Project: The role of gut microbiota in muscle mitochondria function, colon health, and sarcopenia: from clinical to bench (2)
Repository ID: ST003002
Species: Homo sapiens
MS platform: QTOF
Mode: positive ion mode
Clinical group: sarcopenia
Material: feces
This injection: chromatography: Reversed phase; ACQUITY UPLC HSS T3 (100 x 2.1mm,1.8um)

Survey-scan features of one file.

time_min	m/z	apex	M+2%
5.33	95.1	3.9e2	-
5.33	222.1	3.4e2	-
5.33	325.2	3.2e2	-
5.34	389.2	1.0e3	-
5.34	249.1	4.5e2	-
5.34	211.1	4.0e2	-
5.34	189.0	1.3e3	-
5.34	271.0	7.0e2	-
5.34	230.0	4.7e2	-
5.34	347.1	4.0e2	-
5.34	361.1	3.9e2	-
5.35	609.3	6.0e2	-
5.35	448.3	5.5e2	-
5.36	631.3	5.8e2	-
5.37	448.3	6.3e2	-
5.39	545.3	5.1e2	-
5.39	280.2	4.2e2	-
5.39	216.2	5.3e2	-
5.41	349.2	3.2e2	-
5.44	309.2	5.1e2	-
5.44	81.1	4.1e2	-
5.44	211.2	2.9e2	-
5.44	265.2	6.6e2	-
5.44	329.1	6.2e2	-
5.44	302.1	3.4e2	-
5.45	251.2	5.2e2	-
5.45	379.1	4.6e2	-
5.45	351.2	2.7e2	-
5.46	478.3	6.5e2	-
5.46	225.1	3.0e2	-
5.47	267.2	5.8e2	-
5.47	347.2	4.4e2	-
5.47	255.2	3.7e2	-
5.47	207.2	2.8e2	-
5.48	210.1	9.0e2	-
5.48	579.4	7.8e2	-
5.48	237.1	3.8e2	-
5.50	413.1	4.3e2	-
5.51	771.2	1.4e3	-
5.51	703.3	5.0e2	-
5.51	345.1	3.7e2	-
5.52	180.1	1.5e3	-
5.52	329.2	8.1e2	-
5.52	323.2	7.6e2	-
5.52	315.1	5.8e2	-
5.54	373.1	8.3e2	-
5.54	484.2	3.3e2	-
5.54	506.2	4.1e2	-
5.54	187.1	3.2e2	-
5.54	411.2	2.6e2	-
5.55	482.2	3.2e2	-
5.56	272.1	1.7e3	-
5.56	377.2	9.5e2	-
5.56	398.2	4.3e2	-
5.56	448.2	3.1e2	-
5.56	623.3	2.5e2	-
5.57	419.2	1.0e3	-
5.57	319.2	4.7e2	-
5.57	301.2	4.3e2	-
5.58	333.1	6.5e2	-
5.58	83.0	3.3e2	-
5.58	211.1	6.8e2	-
5.58	271.1	4.4e2	-
5.59	265.2	7.2e2	-
5.59	241.0	4.5e2	-
5.60	281.2	4.2e2	-
5.60	378.2	3.3e2	-
5.60	225.2	2.5e2	-
5.61	331.2	5.0e2	-
5.61	309.2	5.0e2	-
5.61	279.2	4.7e2	-
5.61	251.2	3.7e2	-
5.62	337.2	6.5e2	-
5.62	500.2	5.4e2	-
5.62	722.3	3.2e2	-
5.62	213.1	3.0e2	-
5.63	635.3	6.1e2	-
5.63	325.2	3.9e2	-
5.63	130.0	1.0e3	-
5.63	130.2	3.9e2	-
5.63	229.1	3.7e2	-
5.63	93.1	3.7e2	-
5.64	371.2	1.1e3	-
5.64	427.2	9.3e2	-
5.64	195.1	5.9e2	-
5.64	295.2	3.8e2	-
5.64	639.3	3.6e2	-
5.65	227.2	7.6e2	-
5.65	95.1	3.2e2	-
5.66	265.2	8.1e2	-
5.66	186.1	3.0e2	-
5.67	427.3	8.9e2	-
5.67	249.1	5.6e2	-
5.67	579.4	2.9e2	-
5.67	740.3	2.9e2	-
5.68	398.3	8.8e2	-
5.68	295.2	3.9e2	-
5.68	318.2	3.9e2	-
5.68	223.2	2.8e2	-
5.69	397.2	1.1e3	-
